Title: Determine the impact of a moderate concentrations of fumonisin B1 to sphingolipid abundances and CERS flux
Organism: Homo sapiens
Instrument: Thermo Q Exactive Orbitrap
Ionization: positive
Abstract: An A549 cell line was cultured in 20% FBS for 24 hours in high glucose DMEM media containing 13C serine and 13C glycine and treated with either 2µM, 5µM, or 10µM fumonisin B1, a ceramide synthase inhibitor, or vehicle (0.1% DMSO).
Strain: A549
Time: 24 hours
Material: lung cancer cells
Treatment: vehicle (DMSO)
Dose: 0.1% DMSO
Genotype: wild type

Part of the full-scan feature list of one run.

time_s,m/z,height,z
61,371.102,2.4e6,1
77,617.173,4.5e6,1
78,615.166,3.2e6,1
78,288.075,3.1e6,1
78,309.129,2.8e6,1
80,258.110,1.3e7,1
86,254.824,2.7e6,-
86,256.821,3.5e6,-
93,384.916,2.0e6,-
95,246.951,4.4e6,-
97,244.954,1.3e7,-
97,466.919,2.1e6,-
98,260.928,4.2e6,-
98,326.957,2.2e6,-
101,408.960,3.7e6,-
102,280.092,3.0e6,1
104,490.964,3.1e6,-
106,433.005,1.1e7,1
106,515.008,7.0e6,1
106,597.011,3.4e6,1
106,268.999,3.4e7,1
106,351.002,9.8e6,1
107,448.979,2.1e6,-
108,284.973,6.5e6,1
108,254.983,2.2e6,1
109,366.976,2.5e6,-
272,378.213,2.1e6,1
278,362.218,4.8e6,1
294,393.286,2.5e6,1
298,378.212,1.2e7,1
300,396.296,3.8e6,1
300,427.296,2.4e6,2
302,440.322,5.3e6,1
302,616.427,4.9e6,1
302,660.454,3.8e6,1
302,383.270,2.8e6,-
302,405.283,2.8e6,2
302,704.480,2.5e6,-
304,528.375,6.3e6,1
304,484.348,6.2e6,1
304,572.401,5.9e6,-
310,223.064,2.2e6,1
315,542.391,2.6e6,-
315,454.338,2.5e6,1
315,586.417,2.1e6,1
316,410.312,2.1e6,-
317,498.364,2.7e6,-
323,486.346,2.5e6,2
324,464.333,2.2e6,2
327,315.196,2.0e6,1
334,602.449,2.5e6,1
334,558.422,2.5e6,1
337,514.396,2.3e6,1
338,449.328,2.0e6,2
341,470.370,2.5e6,1
341,426.343,2.5e6,1
343,343.296,3.1e6,1
346,382.317,2.3e6,1
350,223.064,3.4e6,1
350,297.083,2.6e6,1
350,616.464,2.1e6,1
351,572.438,2.4e6,1
352,316.194,2.0e6,1
354,528.412,2.8e6,1
355,274.274,3.5e6,1
357,484.385,2.9e6,-
359,440.359,3.0e6,1
362,396.333,2.6e6,1
371,330.210,6.1e6,1
376,399.251,5.6e6,1
377,267.172,5.6e6,1
378,489.299,2.3e6,1
386,331.169,2.1e6,1
387,371.327,3.1e6,1
388,389.112,2.2e6,1
390,344.226,6.5e6,1
410,358.241,3.2e6,1
415,487.356,5.5e6,1
419,517.330,3.0e6,1
420,307.334,4.7e6,1
420,502.293,3.8e6,1
420,445.309,2.4e6,1
425,504.335,2.7e6,1
428,502.294,5.3e6,1
429,309.349,3.1e6,1
436,311.180,2.3e6,1
439,337.156,4.5e6,1
439,315.175,7.6e7,1
439,332.201,2.8e6,1
440,496.340,1.0e7,1
441,336.311,2.2e6,1
448,275.258,3.0e6,1
452,522.356,3.8e6,1
465,515.388,9.5e6,1
465,537.370,5.5e6,1
469,473.341,5.3e6,1
490,524.372,4.0e7,1
490,546.354,9.0e6,1
516,543.419,1.5e7,1
517,565.401,1.4e7,1
